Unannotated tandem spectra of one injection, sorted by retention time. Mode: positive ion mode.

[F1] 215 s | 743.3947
m/z;int
318.136;999
426.279;335
398.286;300
86.061;207
327.209;199
171.079;177
313.193;175
197.168;162
324.232;117
129.104;109

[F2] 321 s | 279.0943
m/z;int
219.059;999
279.097;778
149.024;258
87.899;66
143.005;56
63.998;54
63.015;54

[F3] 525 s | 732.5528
m/z;int
591.546;999
95.087;175
89.061;160
109.102;87
133.087;78
547.334;48
97.103;44
100.964;40
178.859;37

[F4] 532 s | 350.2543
m/z;int
171.120;999
133.104;914
115.094;711
143.089;614
105.073;418
87.062;273
91.021;185
135.083;183
109.031;167
107.052;85

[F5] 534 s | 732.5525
m/z;int
591.546;999
89.061;200
133.088;153
95.087;136
83.086;66
97.102;56
87.045;45
135.118;41
547.345;39
274.900;39

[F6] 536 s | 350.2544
m/z;int
171.121;999
115.094;958
133.105;923
143.090;681
105.074;481
135.085;290
87.063;284
91.021;210
109.032;170
107.053;128

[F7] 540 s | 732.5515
m/z;int
591.547;999
89.061;202
133.088;135
95.087;107
83.087;84
109.103;70
547.341;53
97.102;41
123.118;38
322.318;37

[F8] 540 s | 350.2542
m/z;int
171.120;999
133.104;780
115.094;653
143.089;616
105.073;351
87.062;217
135.083;183
91.021;182
109.031;172
156.120;94

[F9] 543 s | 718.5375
m/z;int
577.531;999
95.087;141
89.061;114
109.103;82
83.087;80
97.102;56
133.087;52
339.297;40
265.257;40
123.118;37

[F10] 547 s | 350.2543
m/z;int
171.120;999
133.104;832
115.094;700
143.089;596
105.073;415
87.062;244
135.084;219
109.031;142
91.021;133
156.120;85

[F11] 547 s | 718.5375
m/z;int
577.530;999
95.087;161
89.061;144
133.088;86
83.087;73
109.103;66
121.103;55
265.257;51
97.103;46
123.118;38

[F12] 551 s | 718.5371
m/z;int
577.531;999
89.061;216
95.087;161
133.088;122
109.103;86
83.087;84
97.103;74
503.315;74
89.054;45
265.256;37

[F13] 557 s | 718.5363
m/z;int
577.530;999
89.061;261
95.087;165
133.088;162
109.103;73
83.087;69
308.298;52
265.256;48
503.313;42
97.102;42

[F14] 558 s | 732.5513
m/z;int
591.549;999
89.062;299
133.089;202
95.087;138
109.103;82
547.344;71
83.087;58
177.115;47
97.103;44
322.313;41

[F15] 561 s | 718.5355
m/z;int
577.530;999
89.061;360
133.088;237
95.087;134
503.316;77
83.087;75
109.103;72
97.103;64
177.115;55
121.103;39

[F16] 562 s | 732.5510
m/z;int
591.546;999
89.061;397
133.088;287
95.087;139
109.103;93
547.340;87
83.086;80
322.313;57
87.045;56
97.102;49

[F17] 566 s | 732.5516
m/z;int
591.550;999
89.062;469
133.089;280
95.087;148
547.342;87
109.103;70
97.102;61
87.046;58
177.115;56
83.087;54

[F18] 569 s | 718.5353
m/z;int
577.530;999
89.061;411
133.088;237
95.087;146
97.103;85
83.087;72
109.103;70
503.317;52
283.177;39
239.152;39

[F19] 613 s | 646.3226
m/z;int
407.175;999
527.233;811
89.060;777
149.061;712
163.113;653
133.087;519
205.124;488
107.050;427
323.116;421
177.056;329

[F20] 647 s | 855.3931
m/z;int
855.393;999
748.475;104
180.162;69
136.916;55

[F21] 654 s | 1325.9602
m/z;int
549.487;999
495.440;921
521.456;417
523.471;401
563.503;117
481.424;112
522.459;78
509.456;62
535.474;52
123.117;39

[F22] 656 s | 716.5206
m/z;int
89.061;999
133.088;647
575.515;627
503.316;244
103.040;156
177.115;147
87.045;131
95.087;87
131.072;48
121.103;48

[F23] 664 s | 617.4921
m/z;int
89.060;999
133.087;539
90.064;275
134.090;247
417.265;241
418.267;197
91.065;136
135.092;128
177.114;87
87.045;83

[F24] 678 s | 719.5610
m/z;int
89.061;999
133.088;513
90.064;202
134.091;186
505.322;141
506.325;118
87.045;99
177.115;89
578.533;89
91.065;80

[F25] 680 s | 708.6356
m/z;int
89.061;999
327.207;715
133.088;631
177.116;125
495.274;109
551.335;56
239.151;54
607.404;46
87.045;46
117.092;41

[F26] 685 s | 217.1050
m/z;int
217.105;999
80.948;213
149.782;113
61.155;50
65.404;43
74.968;39
81.478;39
161.251;38

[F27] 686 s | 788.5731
m/z;int
89.060;999
133.087;857
547.337;325
177.113;203
575.335;197
620.449;144
87.044;135
205.109;133
720.461;101
546.811;80

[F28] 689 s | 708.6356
m/z;int
89.061;999
327.208;721
133.088;685
495.276;444
551.340;252
607.404;239
439.213;156
663.468;148
708.644;129
177.116;116

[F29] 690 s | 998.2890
m/z;int
355.070;999
356.070;522
359.029;498
285.010;476
299.062;403
371.101;256
430.090;238
360.028;237
429.089;222
341.018;219

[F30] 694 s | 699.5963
m/z;int
105.002;999
429.312;161
97.103;127
699.595;99
85.102;86
559.528;82
83.086;78
89.060;70
111.118;69
133.088;59

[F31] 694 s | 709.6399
m/z;int
89.061;999
133.088;655
327.207;536
496.279;379
328.211;301
552.343;222
608.406;206
495.276;177
664.470;149
177.115;136

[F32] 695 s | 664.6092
m/z;int
283.175;999
89.059;986
133.085;592
523.472;352
496.270;197
177.112;130
664.604;85
495.266;82
552.333;82
95.085;69

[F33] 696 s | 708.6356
m/z;int
89.061;999
327.207;704
133.088;679
495.275;282
551.339;149
708.642;115
607.402;113
439.213;108
177.115;104
663.466;96

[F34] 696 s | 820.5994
m/z;int
89.060;999
133.087;890
635.392;287
177.114;213
221.141;62
131.071;61
175.098;58
283.178;42
353.220;42

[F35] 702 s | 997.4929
m/z;int
829.727;999
259.170;194
941.470;114
448.343;86
470.243;79
315.873;71
367.028;71

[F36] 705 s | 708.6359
m/z;int
89.061;999
495.275;809
327.207;698
133.088;613
551.339;488
607.403;339
439.212;280
663.467;277
177.115;127
708.642;104

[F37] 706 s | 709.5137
m/z;int
89.061;999
496.278;929
552.343;610
133.088;572
608.407;529
327.207;469
495.275;450
664.470;450
440.216;245
328.211;235

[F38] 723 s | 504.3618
m/z;int
347.181;999
291.118;404
403.244;396
89.060;169
235.053;131
459.305;130
504.363;128
347.221;78
180.980;58
128.827;54

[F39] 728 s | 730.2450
m/z;int
589.531;999
89.061;383
355.077;341
542.130;288
468.111;243
133.088;190
429.097;181
359.033;179
95.087;156
223.067;136

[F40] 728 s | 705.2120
m/z;int
357.075;999
356.077;871
358.075;844
355.076;599
564.518;576
223.068;495
361.034;455
432.096;410
360.036;381
285.015;334

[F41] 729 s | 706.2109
m/z;int
565.525;999
357.077;979
358.078;428
359.076;375
356.080;340
91.059;329
301.068;329
361.036;320
373.110;320
223.069;303

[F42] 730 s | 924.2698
m/z;int
355.069;999
359.028;467
285.010;375
299.062;340
429.089;336
371.101;259
281.051;184
341.018;179
223.064;153
149.045;129

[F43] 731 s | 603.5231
m/z;int
603.530;999
89.060;285
133.087;156
134.090;64
90.064;57
87.044;52
557.507;42
137.890;36
539.041;34

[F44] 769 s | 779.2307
m/z;int
356.070;999
357.068;977
355.070;777
358.068;645
299.062;485
300.063;423
361.027;420
285.010;416
301.060;403
360.029;379

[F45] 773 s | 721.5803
m/z;int
397.282;999
347.299;48
397.220;34

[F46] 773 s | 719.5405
m/z;int
578.538;999
89.062;195
95.088;134
133.089;84
577.534;69
109.103;63
83.087;55
97.103;42
123.119;38
90.064;34

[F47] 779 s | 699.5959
m/z;int
105.002;999
164.011;152
429.312;151
120.968;115
97.103;109
85.102;104
558.468;69
83.087;69
536.486;58
111.119;58

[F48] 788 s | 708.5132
m/z;int
497.285;999
496.282;832
609.414;699
553.350;691
665.477;679
552.346;406
440.219;320
441.222;261
608.411;235
495.279;170

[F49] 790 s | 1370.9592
m/z;int
663.453;999
495.265;893
551.328;642
607.391;640
439.203;238
708.510;166
383.140;56

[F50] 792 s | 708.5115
m/z;int
495.275;999
551.340;587
607.403;457
439.212;373
663.466;367
383.149;96
495.189;40
708.510;33

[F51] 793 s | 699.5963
m/z;int
105.002;999
164.011;147
120.968;107
85.102;95
97.103;86
430.315;84
106.005;79
537.498;65
83.087;65
559.479;63

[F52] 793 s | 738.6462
m/z;int
89.061;999
133.088;643
371.235;569
177.115;137
164.011;104
327.207;78
120.968;65
87.045;60
597.495;60
283.180;41

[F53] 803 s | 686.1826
m/z;int
355.070;999
299.062;533
223.064;455
281.052;273
285.010;252
371.102;222
225.043;192
429.089;157
359.029;128
164.008;115

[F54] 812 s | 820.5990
m/z;int
89.060;999
133.087;877
635.390;261
177.114;207
175.098;61
221.138;60
752.517;54
131.071;45
283.180;37
591.363;36

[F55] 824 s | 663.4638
m/z;int
663.464;999
495.265;764
522.459;383
439.204;383
551.328;342
607.391;201
383.141;142
81.069;34
95.085;32
521.456;32

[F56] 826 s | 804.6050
m/z;int
89.060;999
133.087;887
591.365;347
177.114;197
87.045;143
736.485;110
221.141;63
175.098;52
563.512;45
309.193;40

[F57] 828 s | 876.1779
m/z;int
876.180;999
708.460;766
355.071;631
167.979;158
299.061;146
359.027;131
285.011;122
742.796;109
185.990;102
869.964;98

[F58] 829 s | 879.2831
m/z;int
543.122;999
541.122;547
542.123;428
355.071;310
356.071;205
469.102;204
467.103;160
433.080;157
468.104;153
133.086;134

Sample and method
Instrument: Orbitrap ID-X
Study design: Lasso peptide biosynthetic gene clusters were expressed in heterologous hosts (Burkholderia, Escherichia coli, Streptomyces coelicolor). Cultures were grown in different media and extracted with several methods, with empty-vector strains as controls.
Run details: method: Orbitrap ID-X LC-MS/MS; run type: blank
Study: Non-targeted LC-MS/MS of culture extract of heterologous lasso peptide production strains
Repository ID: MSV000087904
